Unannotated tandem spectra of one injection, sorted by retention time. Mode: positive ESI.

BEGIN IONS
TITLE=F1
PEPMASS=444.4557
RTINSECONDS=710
444.4509 100
313.2157 14
298.2474 12
250.1052 10
244.2147 10
233.2237 10
229.2008 14
209.1568 14
204.1932 11
179.1422 10
177.1604 10
173.1382 11
173.0780 11
132.9923 11
124.0852 10
123.1128 11
119.0838 13
107.0827 15
END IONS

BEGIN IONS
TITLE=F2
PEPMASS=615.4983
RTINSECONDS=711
615.4996 100
613.6157 6
610.2007 6
576.6619 6
359.2613 7
356.0731 6
349.3164 10
340.2939 6
337.2724 13
336.3143 7
303.2321 8
289.1666 7
275.1475 7
216.9853 7
173.0942 6
147.0418 6
137.1345 6
109.8478 10
END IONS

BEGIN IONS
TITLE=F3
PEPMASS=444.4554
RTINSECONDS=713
444.4569 100
388.2089 10
375.0918 11
343.1897 10
311.8938 13
233.1109 10
211.1013 12
203.1829 11
184.9832 13
177.1627 11
136.1208 11
136.0675 12
135.1185 19
124.0938 11
123.0745 14
121.0620 13
97.1008 12
95.0841 11
END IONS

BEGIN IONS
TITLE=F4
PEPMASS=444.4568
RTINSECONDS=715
444.4556 100
425.2275 8
352.4123 8
343.3146 8
263.1236 8
247.1302 16
246.2186 11
210.0944 11
195.1434 10
193.1521 8
191.0939 9
176.1507 12
169.0686 9
166.0966 9
135.0884 9
133.9794 10
123.0926 11
120.0027 10
END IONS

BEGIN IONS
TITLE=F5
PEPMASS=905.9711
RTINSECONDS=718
538.5977 3
525.3849 2
524.6017 3
523.6013 5
522.5961 16
457.5094 3
456.5050 9
455.5027 29
454.4983 100
453.4871 10
452.7453 2
452.4810 34
364.2724 2
356.0754 3
351.2570 3
331.7392 2
235.1581 2
191.0613 3
END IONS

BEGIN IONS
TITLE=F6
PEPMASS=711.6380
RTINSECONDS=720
711.6297 5
667.0007 4
577.4761 3
522.5976 4
511.5715 4
454.5007 5
452.4865 11
294.9470 3
263.1724 3
261.1697 16
260.2124 3
260.1647 100
258.1497 8
244.9387 4
217.0576 3
190.0816 4
158.9612 3
120.1183 4
END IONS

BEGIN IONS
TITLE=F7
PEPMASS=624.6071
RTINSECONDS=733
623.0303 23
622.0297 100
457.3985 17
397.1993 15
375.2012 16
353.0861 16
312.3270 17
286.3072 17
282.3142 18
269.2999 15
268.3027 27
266.2845 16
264.2690 23
254.2852 15
226.9520 27
226.2557 16
151.1410 17
124.0921 19
END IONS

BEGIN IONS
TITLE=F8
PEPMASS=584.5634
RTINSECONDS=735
582.9113 47
582.5995 100
523.6064 57
481.4834 51
442.3678 45
424.4054 45
413.2836 48
326.3242 58
298.3118 87
270.2854 45
252.2664 48
243.9458 55
214.2179 45
213.0616 56
195.0774 58
193.0090 45
148.0725 47
106.9482 46
END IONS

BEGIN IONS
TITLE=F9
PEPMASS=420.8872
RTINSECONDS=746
419.3361 32
419.2202 35
418.2318 37
375.2797 55
340.1368 41
305.1071 31
296.1671 34
287.0399 35
284.0606 31
277.2277 31
216.9237 100
166.1020 33
166.0508 34
163.0025 47
161.0179 39
158.9664 69
132.9944 35
108.0424 32
END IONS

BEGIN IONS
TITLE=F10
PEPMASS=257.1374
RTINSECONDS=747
200.0698 4
189.0762 7
188.0694 23
186.0547 13
176.0772 5
175.0630 100
174.0518 9
172.0766 5
162.0513 4
154.0724 5
147.0702 12
146.0600 18
136.0909 4
133.0518 4
132.0609 6
118.0647 6
117.0685 4
109.0426 5
END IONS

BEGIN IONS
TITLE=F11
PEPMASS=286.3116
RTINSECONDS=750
284.2355 11
284.1852 13
217.1152 12
214.0799 12
213.0779 11
189.0794 37
188.0713 16
186.0556 47
184.2034 11
177.0780 11
176.0675 26
175.0635 100
174.0561 24
156.9880 13
151.1140 13
147.0686 11
146.0601 33
106.0662 13
END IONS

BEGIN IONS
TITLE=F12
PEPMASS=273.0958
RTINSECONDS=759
231.1479 26
230.1408 45
228.1214 12
216.1053 13
214.1303 12
214.0898 12
212.1367 13
202.0880 12
190.1091 12
189.0735 24
186.0556 36
175.0641 100
148.0864 21
147.0842 13
147.0605 34
132.0441 12
123.0840 13
95.0493 13
END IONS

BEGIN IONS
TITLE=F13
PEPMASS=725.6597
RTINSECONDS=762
723.6540 11
723.5962 6
723.4922 7
627.5339 7
561.2957 6
470.2371 6
400.2123 7
394.3802 8
365.1889 6
284.1389 7
272.7788 6
261.1713 23
260.1653 100
259.1678 6
258.1546 6
242.8475 6
220.9947 6
195.1613 6
END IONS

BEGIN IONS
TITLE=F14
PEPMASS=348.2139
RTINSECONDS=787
291.1355 5
276.1690 5
248.1510 8
231.1440 9
231.1190 11
230.1401 100
206.1393 9
195.0768 4
190.0909 5
181.1158 5
173.1115 6
165.1111 10
149.0915 13
148.0862 41
125.0868 6
121.0786 6
108.0483 5
107.0630 4
END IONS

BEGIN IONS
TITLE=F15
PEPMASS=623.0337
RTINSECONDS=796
623.0329 100
589.3354 21
561.8400 15
552.8022 12
541.0414 13
540.0073 52
415.9719 12
402.9753 18
390.1349 19
375.8705 14
351.9954 14
298.0243 12
220.9378 13
204.9693 13
203.7673 13
184.0709 17
167.0334 14
133.1002 14
END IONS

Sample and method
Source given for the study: Pseudomonas aeruginosa group
MS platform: maXis
Sample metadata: material: sputum culture in artificial CF medium; setting: pH 5; health: cystic fibrosis
Study: WinCF pH Experiments
Repository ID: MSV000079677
